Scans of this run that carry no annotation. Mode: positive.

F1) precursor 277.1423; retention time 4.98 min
91.056 168
123.081 186
201.043 188
205.065 205
223.071 243
233.056 197
234.066 156
250.063 296
251.070 806
252.073 166
261.055 999
262.058 215

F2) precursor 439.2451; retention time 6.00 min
85.102 33
93.071 43
95.088 56
109.102 36
111.116 29
121.060 31
123.040 59
123.117 57
137.056 48
155.011 108
209.079 53
237.111 31
238.254 33
251.123 34
268.263 126
269.268 38
285.244 36
297.240 55
299.258 999
300.262 244
301.264 38
437.198 106

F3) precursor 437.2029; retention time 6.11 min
88.036 28
95.086 45
98.985 50
109.102 30
121.063 45
123.082 41
137.095 30
139.005 26
155.010 37
161.135 29
179.068 35
179.104 28
193.085 35
212.059 28
239.091 25
266.252 43
268.265 184
269.269 35
299.259 999
300.262 123
312.256 50
435.197 28

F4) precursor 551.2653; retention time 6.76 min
99.045 49
123.043 81
137.058 48
142.120 46
146.060 47
163.074 50
177.160 80
179.070 79
191.070 65
223.100 59
235.130 73
237.144 47
279.123 60
295.153 59
365.154 47
479.278 66
521.252 69
522.254 58
523.269 86
549.273 73
549.348 48
551.263 999

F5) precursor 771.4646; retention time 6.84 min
123.044 44
133.087 48
137.056 26
155.099 26
163.075 29
168.106 23
177.114 29
181.084 41
195.101 23
209.079 37
223.094 38
237.113 38
251.127 23
255.121 22
311.140 23
323.147 25
369.193 22
398.191 24
451.230 34
727.444 24
768.448 24
771.462 999

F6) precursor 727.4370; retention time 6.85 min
89.060 47
123.043 57
123.080 22
133.088 52
137.058 35
165.090 23
179.065 23
183.062 30
211.093 19
223.091 19
223.131 20
247.204 44
248.209 31
291.235 18
295.150 22
367.170 22
381.195 24
385.191 19
399.205 26
413.177 19
725.443 26
727.435 999

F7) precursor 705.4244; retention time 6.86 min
89.060 50
121.064 56
123.041 19
133.087 60
137.057 29
177.118 20
181.088 20
193.087 21
211.094 26
223.096 24
267.121 21
291.232 33
293.175 18
327.143 20
329.151 18
341.166 19
385.179 34
393.225 18
401.176 32
702.407 21
703.432 20
705.421 999

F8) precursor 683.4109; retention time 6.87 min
89.059 21
123.042 58
123.080 18
133.084 42
137.057 59
164.084 20
165.054 20
177.112 22
181.084 33
193.085 17
195.100 38
199.097 19
209.078 26
221.118 20
223.093 21
265.137 28
267.120 18
309.195 24
557.294 24
680.395 21
681.352 18
683.408 999

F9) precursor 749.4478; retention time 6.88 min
89.060 70
111.081 43
133.086 47
177.112 41
179.066 34
179.102 34
195.101 39
197.075 48
237.108 56
239.124 49
264.127 33
265.106 33
295.152 31
329.155 29
359.163 28
369.185 29
409.225 33
433.205 31
705.430 28
705.933 36
747.417 40
749.446 999

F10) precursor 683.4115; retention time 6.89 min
121.064 29
123.042 60
139.077 29
169.088 36
181.085 28
195.101 28
197.080 51
223.094 28
235.133 30
237.110 67
251.126 37
255.123 34
269.135 31
309.164 27
311.149 36
325.165 27
367.171 31
397.189 30
557.282 38
680.406 29
681.342 64
683.409 999

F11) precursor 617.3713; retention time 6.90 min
123.043 129
125.992 58
181.085 94
211.094 54
255.124 53
269.940 53
329.156 79
331.953 203
333.948 55
341.163 56
351.954 68
393.972 220
395.965 60
413.979 140
415.972 139
455.987 183
457.980 65
475.990 265
477.989 309
540.007 876
558.017 312
617.370 999

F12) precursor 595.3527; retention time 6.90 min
109.103 39
121.067 38
123.042 76
133.087 49
137.059 74
149.096 35
155.070 39
181.083 56
193.088 39
197.083 42
209.078 41
237.110 76
251.127 36
267.123 43
282.282 45
293.138 75
295.112 35
363.179 40
581.168 36
592.342 36
593.344 40
595.361 999

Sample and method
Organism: Ceratotherium simum simum
Acquired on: maXis
Preparation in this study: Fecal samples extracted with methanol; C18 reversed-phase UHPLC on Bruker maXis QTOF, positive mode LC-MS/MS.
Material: feces
Method: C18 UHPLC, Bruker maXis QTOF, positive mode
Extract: methanol
Study: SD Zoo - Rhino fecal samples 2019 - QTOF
